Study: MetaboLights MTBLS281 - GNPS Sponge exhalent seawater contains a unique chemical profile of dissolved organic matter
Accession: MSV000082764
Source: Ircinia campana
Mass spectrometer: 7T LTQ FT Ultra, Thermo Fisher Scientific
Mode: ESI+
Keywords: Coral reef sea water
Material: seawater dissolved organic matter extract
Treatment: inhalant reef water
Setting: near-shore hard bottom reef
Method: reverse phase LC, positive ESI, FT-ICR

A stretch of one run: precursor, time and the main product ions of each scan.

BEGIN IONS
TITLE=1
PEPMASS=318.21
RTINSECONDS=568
157.9800 2
172.0157 13
176.0686 3
214.1147 100
232.1023 3
254.0030 2
258.1747 5
258.9707 5
260.1164 2
272.1356 7
274.1742 6
282.1449 3
283.1740 2
300.0988 47
301.0331 9
END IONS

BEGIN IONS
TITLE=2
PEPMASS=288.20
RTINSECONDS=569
134.0651 5
172.0253 7
174.1164 2
175.1346 3
198.1057 4
200.1017 19
214.1973 6
228.1556 7
232.1530 2
242.1310 40
243.1236 3
244.1940 6
246.2386 2
252.2239 2
256.0771 2
260.2132 4
270.1050 100
271.1013 11
END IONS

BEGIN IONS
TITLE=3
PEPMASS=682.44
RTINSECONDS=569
554.1080 4
570.2855 4
602.1183 4
620.3180 9
621.2401 14
628.4174 9
629.2510 3
632.7457 3
635.8663 4
637.2293 5
638.2390 17
639.2434 7
645.9755 15
646.8291 10
647.4089 5
654.1760 4
660.2723 4
663.7082 12
664.2736 100
665.3294 27
672.4802 6
673.3668 9
END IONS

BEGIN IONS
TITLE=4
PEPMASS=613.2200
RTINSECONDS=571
461.1843 3
482.0503 3
529.1492 3
533.4017 3
551.2408 7
553.0283 5
560.1863 3
563.1361 3
567.2227 8
568.0824 6
568.7136 4
569.2437 12
576.2550 5
577.2162 19
577.9122 4
581.0156 8
594.3959 30
595.1607 100
596.0559 37
597.8014 3
603.6339 4
604.3065 6
END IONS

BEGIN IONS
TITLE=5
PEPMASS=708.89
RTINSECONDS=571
578.1951 4
580.3754 6
581.3268 3
627.1848 3
646.0142 7
647.3311 5
649.1567 5
654.3522 3
655.4243 4
661.5588 3
663.2849 5
664.4281 29
665.2885 13
672.1141 15
673.1174 27
674.0895 6
687.6152 4
690.1140 100
691.0214 92
692.0113 10
696.2252 3
700.1431 3
END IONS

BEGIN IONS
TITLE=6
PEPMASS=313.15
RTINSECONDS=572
130.8680 2
147.9738 5
148.9313 12
166.0109 24
267.0463 3
269.0845 4
281.1164 2
295.1149 18
296.1677 100
END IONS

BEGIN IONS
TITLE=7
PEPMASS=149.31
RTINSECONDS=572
80.8682 4
92.9720 18
104.0281 2
105.0728 5
106.9951 6
108.9947 10
120.9555 57
123.1289 2
123.9517 3
130.8727 100
END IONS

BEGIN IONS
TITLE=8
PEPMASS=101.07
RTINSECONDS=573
57.9161 8
58.9010 73
59.9373 100
72.9683 3
74.0349 6
83.0576 19
END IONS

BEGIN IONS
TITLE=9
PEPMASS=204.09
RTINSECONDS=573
119.9413 3
121.1128 3
121.9911 2
125.8854 46
128.0904 12
134.0977 7
138.0845 7
144.0584 4
148.1467 6
158.0225 12
160.0472 7
161.1251 5
162.0880 7
167.9521 31
172.0986 2
174.0592 2
175.1795 2
176.0522 18
186.0000 100
187.0877 8
END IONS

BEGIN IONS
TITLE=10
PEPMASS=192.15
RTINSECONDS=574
69.9443 8
82.0138 6
93.9608 4
95.9984 6
97.9878 6
106.9241 5
109.9783 12
112.0307 14
118.9143 5
122.0556 5
123.9956 41
133.0231 25
135.9438 19
146.0256 6
148.0992 10
149.9838 100
162.1429 7
163.1767 9
164.0095 12
174.0137 43
174.9471 18
177.0122 41
END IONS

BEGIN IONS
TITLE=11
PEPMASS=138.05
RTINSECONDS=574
81.8809 3
95.0373 2
95.9135 56
108.9575 3
109.9546 17
111.0081 3
119.8999 100
121.1098 7
123.0027 2
END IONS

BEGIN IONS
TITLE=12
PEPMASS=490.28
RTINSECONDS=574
281.2715 4
390.2469 3
392.2560 3
410.1148 4
411.2847 3
414.1544 3
426.1710 4
426.9438 3
428.1909 10
429.0485 4
430.2703 3
444.2330 9
445.3028 7
446.2016 23
447.1004 3
454.0691 16
455.0710 21
458.0868 7
472.0788 100
473.1741 99
480.5529 7
481.1473 3
END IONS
